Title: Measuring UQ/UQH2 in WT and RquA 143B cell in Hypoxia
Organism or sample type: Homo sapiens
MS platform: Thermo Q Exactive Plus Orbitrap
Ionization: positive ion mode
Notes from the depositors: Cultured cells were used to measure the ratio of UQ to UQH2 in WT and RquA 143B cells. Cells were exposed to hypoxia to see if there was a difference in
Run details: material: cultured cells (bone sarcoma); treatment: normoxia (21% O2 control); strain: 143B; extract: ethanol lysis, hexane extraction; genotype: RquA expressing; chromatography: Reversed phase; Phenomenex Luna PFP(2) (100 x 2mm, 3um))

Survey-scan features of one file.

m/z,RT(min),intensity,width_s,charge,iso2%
703.557,2.40,5.6e5,72,-,-
734.564,2.41,7.0e6,72,-,-
632.634,2.42,3.3e5,0,1,-
630.619,2.42,2.4e5,1,1,-
663.449,2.44,3.6e5,1,1,-
612.608,2.49,5.5e5,3,1,-
614.621,2.49,4.7e5,1,1,-
675.543,2.50,6.8e5,14,1,-
732.554,2.52,3.6e7,55,1,-
808.583,2.52,5.6e6,45,-,-
790.575,2.52,7.9e5,44,-,-
732.825,2.52,2.5e5,50,-,-
754.539,2.54,1.5e6,43,1,-
791.572,2.55,4.2e5,44,-,-
862.631,2.62,4.8e5,8,1,-
663.449,2.68,3.2e5,1,-,-
732.337,2.75,2.6e5,23,1,-
732.283,2.75,2.5e5,55,-,-
809.586,2.76,2.8e6,45,-,-
702.547,2.76,1.0e6,42,-,-
701.560,2.76,7.9e5,21,-,-
776.648,2.76,2.3e5,29,-,-
612.607,2.76,5.3e5,2,1,-
614.621,2.76,4.2e5,2,-,-
816.692,2.76,3.4e5,4,-,-
663.451,2.78,2.9e5,1,-,-
785.588,2.80,2.5e5,2,-,-
758.460,2.85,2.2e5,1,-,-
758.457,2.87,2.1e5,1,-,-
785.590,2.88,2.4e5,1,-,-
776.640,2.89,2.2e5,1,-,-
663.450,2.99,2.8e5,1,-,-
785.576,3.05,3.9e5,1,-,-
730.559,3.05,2.2e5,6,-,-
689.558,3.06,5.0e5,16,-,-
779.573,3.06,3.8e5,35,-,-
785.576,3.08,4.4e5,1,-,-
778.570,3.12,7.4e5,35,-,-
758.569,3.14,2.0e7,29,1,-
780.553,3.14,8.8e5,62,1,-
776.659,3.14,2.5e5,1,1,-
663.451,3.15,3.2e5,1,-,-
663.450,3.24,2.7e5,1,-,-
811.583,3.25,2.8e5,1,-,-
790.585,3.25,4.9e5,10,-,-
811.605,3.26,2.4e5,1,-,-
811.581,3.27,2.4e5,1,-,-
811.607,3.29,2.4e5,3,-,-
612.608,3.33,5.6e5,5,1,-
614.621,3.33,4.2e5,1,1,16
811.613,3.34,2.2e5,1,-,-
790.595,3.37,4.3e5,3,-,-
632.635,3.40,2.7e5,0,1,17
690.544,3.48,1.4e6,53,-,-
790.600,3.49,3.8e5,1,-,-
790.608,3.52,4.7e5,6,-,-
776.627,3.52,2.8e5,14,-,-
691.547,3.52,5.8e5,53,-,-
663.453,3.54,3.3e5,1,-,-
811.658,3.57,5.0e5,9,-,-
766.573,3.57,1.3e6,54,-,-
726.560,3.57,2.1e5,21,-,-
703.575,3.61,1.3e7,21,1,-
767.576,3.61,6.6e5,53,-,-
816.691,3.61,3.6e5,36,-,-
725.556,3.62,4.3e5,21,-,-
790.610,3.65,4.4e5,4,-,-
790.613,3.70,4.3e5,3,-,-
632.634,3.71,2.8e5,0,1,-
816.714,3.73,3.1e5,1,-,-
701.576,3.74,5.1e5,6,-,-
700.573,3.76,1.0e6,6,-,-
682.563,3.76,3.5e5,6,-,-
612.607,3.77,4.1e5,2,1,-
614.621,3.77,2.9e5,2,-,-
663.453,3.79,3.3e5,3,-,-
811.679,3.90,1.0e6,13,-,-
615.629,3.92,2.2e5,1,-,-
663.453,3.93,2.3e5,1,-,-
792.589,3.95,4.3e6,22,1,-
716.559,3.95,2.6e6,22,1,-
813.691,3.95,2.0e6,22,-,-
835.602,3.95,1.7e6,23,-,-
811.652,3.95,9.9e5,5,-,-
738.507,3.96,5.2e5,10,-,-
764.617,3.97,2.1e5,12,-,-
694.566,3.97,7.6e5,13,-,-
702.559,3.97,2.6e5,1,-,-
814.690,3.98,1.1e6,21,-,-
705.586,3.98,2.0e6,15,-,-
842.667,3.98,2.8e5,16,-,-
866.666,3.98,2.5e5,18,-,-
784.584,3.99,1.2e7,16,1,-
788.613,3.99,5.5e6,17,1,13
744.590,3.99,4.6e6,17,1,-
834.599,3.99,3.2e6,23,-,-
693.562,3.99,3.1e6,14,-,-
748.603,3.99,2.6e6,17,1,8
818.602,3.99,1.4e6,17,1,-
820.618,3.99,1.4e6,17,-,-
